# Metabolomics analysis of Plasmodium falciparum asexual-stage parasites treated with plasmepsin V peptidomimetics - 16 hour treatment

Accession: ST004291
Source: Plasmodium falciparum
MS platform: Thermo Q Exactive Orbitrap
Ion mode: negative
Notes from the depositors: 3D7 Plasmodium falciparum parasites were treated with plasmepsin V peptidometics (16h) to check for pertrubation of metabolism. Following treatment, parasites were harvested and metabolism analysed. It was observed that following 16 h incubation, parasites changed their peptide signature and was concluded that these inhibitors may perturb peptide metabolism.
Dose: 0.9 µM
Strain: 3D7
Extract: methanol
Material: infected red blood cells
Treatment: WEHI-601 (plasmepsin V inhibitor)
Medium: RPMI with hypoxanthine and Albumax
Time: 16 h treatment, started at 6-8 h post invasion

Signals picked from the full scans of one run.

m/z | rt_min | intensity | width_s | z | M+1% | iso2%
379.753 | 3.68 | 6.9e5 | 12 | 2 | 51 | -
325.184 | 3.70 | 8.5e6 | 13 | 1 | 21 | 4
339.200 | 3.70 | 6.2e6 | 14 | 1 | 23 | 3
790.552 | 3.70 | 1.3e6 | 12 | - | - | -
713.475 | 3.70 | 6.1e5 | 24 | - | - | -
311.169 | 3.71 | 8.6e6 | 13 | 1 | 20 | 4
265.148 | 3.73 | 5.8e6 | 12 | 1 | 18 | 5
311.296 | 3.73 | 1.9e6 | 21 | 1 | 25 | -
748.529 | 3.73 | 1.5e6 | 36 | - | - | -
762.509 | 3.74 | 8.2e5 | 19 | 1 | 76 | -
297.153 | 3.76 | 2.3e6 | 12 | 1 | 21 | -
329.249 | 3.76 | 8.7e5 | 18 | - | - | -
270.252 | 3.76 | 5.4e5 | 16 | - | - | -
313.078 | 3.76 | 3.7e5 | 17 | - | - | -
283.264 | 3.77 | 6.9e7 | 18 | 1 | 20 | 2
749.537 | 3.77 | 7.4e5 | 34 | - | - | -
239.059 | 3.79 | 4.5e5 | 13 | - | - | -
297.244 | 3.79 | 4.2e5 | 17 | - | - | -
281.249 | 3.80 | 1.5e7 | 18 | 1 | 20 | -
279.233 | 3.80 | 3.1e6 | 17 | - | - | -
269.248 | 3.80 | 2.4e6 | 17 | - | - | -
765.526 | 3.80 | 1.1e6 | 25 | - | - | -
305.249 | 3.80 | 5.6e5 | 17 | - | - | -
283.231 | 3.80 | 5.6e5 | 14 | - | - | -
165.041 | 3.80 | 4.3e5 | 17 | - | - | -
255.233 | 3.82 | 6.5e7 | 17 | 1 | 19 | 2
303.233 | 3.82 | 9.4e5 | 17 | 1 | 31 | -
738.509 | 3.83 | 2.0e6 | 29 | - | - | -
766.539 | 3.83 | 1.5e6 | 33 | 1 | 55 | -
644.600 | 3.83 | 8.6e5 | 18 | 1 | 53 | -
277.217 | 3.83 | 8.5e5 | 17 | - | - | -
744.554 | 3.83 | 5.7e5 | 30 | - | - | -
777.569 | 3.83 | 3.9e5 | 32 | - | - | -
764.522 | 3.85 | 2.1e6 | 23 | - | - | -
750.547 | 3.85 | 1.9e6 | 30 | - | - | -
646.615 | 3.85 | 1.2e6 | 20 | 1 | 45 | 20
241.217 | 3.85 | 1.2e6 | 17 | 1 | 20 | -
253.217 | 3.85 | 1.1e6 | 17 | 1 | 17 | -
536.504 | 3.85 | 1.1e6 | 17 | 1 | 50 | 10
248.582 | 3.85 | 6.3e5 | 17 | - | - | -
280.236 | 3.85 | 6.0e5 | 16 | - | - | -
267.233 | 3.85 | 5.7e5 | 16 | - | - | -
301.217 | 3.85 | 4.5e5 | 18 | - | - | -
241.072 | 3.86 | 6.0e5 | 11 | - | - | -
227.202 | 3.88 | 2.2e6 | 15 | 1 | 21 | -
715.517 | 3.88 | 5.2e5 | 25 | - | - | -
239.129 | 3.88 | 4.1e5 | 13 | 1 | 15 | -
248.080 | 3.89 | 2.1e6 | 17 | - | - | -
741.528 | 3.89 | 5.9e5 | 29 | - | - | -
622.337 | 3.89 | 5.9e5 | 21 | 1 | 36 | -
902.540 | 3.89 | 5.5e5 | 28 | - | - | -
795.563 | 3.89 | 5.2e5 | 26 | - | - | -
821.576 | 3.91 | 2.6e6 | 29 | - | - | -
199.170 | 3.91 | 1.8e6 | 15 | 1 | 16 | -
846.588 | 3.91 | 1.5e6 | 29 | - | - | -
844.573 | 3.91 | 1.3e6 | 29 | 1 | 44 | -
489.304 | 3.91 | 4.4e5 | 7 | - | - | -
293.176 | 3.92 | 4.0e6 | 14 | 1 | 20 | -
716.525 | 3.92 | 2.9e6 | 32 | 1 | 45 | 10
842.559 | 3.92 | 1.2e6 | 27 | 1 | 45 | -
742.540 | 3.92 | 1.1e6 | 29 | 1 | 45 | -
751.551 | 3.92 | 9.1e5 | 30 | 1 | 43 | -
722.516 | 3.94 | 1.0e6 | 28 | - | - | -
736.489 | 3.94 | 5.6e5 | 28 | - | - | -
820.572 | 3.96 | 6.0e6 | 30 | - | - | -
714.511 | 3.96 | 1.3e6 | 29 | - | - | -
848.603 | 3.96 | 1.2e6 | 23 | 1 | 51 | 15
822.581 | 3.96 | 9.1e5 | 28 | 1 | 31 | -
847.595 | 3.96 | 7.8e5 | 23 | - | - | -
868.573 | 3.96 | 5.9e5 | 22 | - | - | -
870.589 | 3.96 | 5.3e5 | 28 | - | - | -
768.551 | 3.96 | 4.0e5 | 26 | 1 | 32 | -
818.557 | 3.97 | 3.7e6 | 29 | 1 | 46 | -
792.547 | 3.97 | 6.4e5 | 31 | - | - | -
778.579 | 3.97 | 4.5e5 | 28 | 1 | 51 | -
794.558 | 3.99 | 1.1e6 | 28 | - | - | -
873.674 | 3.99 | 9.0e5 | 45 | - | - | -
745.560 | 3.99 | 3.6e5 | 16 | - | - | -
904.555 | 4.00 | 6.9e5 | 31 | 1 | 45 | 22
926.538 | 4.02 | 3.7e5 | 29 | 1 | 53 | -
185.155 | 4.03 | 4.6e5 | 14 | 1 | 9 | -
169.087 | 4.03 | 4.1e5 | 13 | - | - | -
171.139 | 4.05 | 1.8e6 | 19 | 1 | 11 | -
183.139 | 4.08 | 6.9e5 | 13 | - | - | -
764.525 | 4.09 | 1.1e6 | 12 | - | - | -
336.327 | 4.09 | 5.3e5 | 31 | - | - | -
874.677 | 4.09 | 4.9e5 | 43 | - | - | -
209.118 | 4.11 | 5.2e5 | 24 | - | - | -
735.531 | 4.11 | 4.0e5 | 25 | - | - | -
157.123 | 4.12 | 1.7e7 | 11 | 1 | 10 | -
205.160 | 4.12 | 1.1e6 | 29 | 1 | 18 | -
761.548 | 4.17 | 3.6e5 | 23 | - | - | -
177.092 | 4.19 | 4.1e5 | 34 | - | - | -
763.565 | 4.20 | 1.8e6 | 34 | - | - | -
612.390 | 4.25 | 4.3e5 | 18 | 1 | 38 | -
143.108 | 4.26 | 8.6e6 | 10 | 1 | 9 | -
488.359 | 4.29 | 5.7e5 | 20 | 1 | 36 | -
764.573 | 4.29 | 4.8e5 | 25 | 1 | 26 | -
141.092 | 4.31 | 3.8e5 | 22 | - | - | -
208.062 | 4.33 | 3.0e6 | 10 | 1 | 11 | -
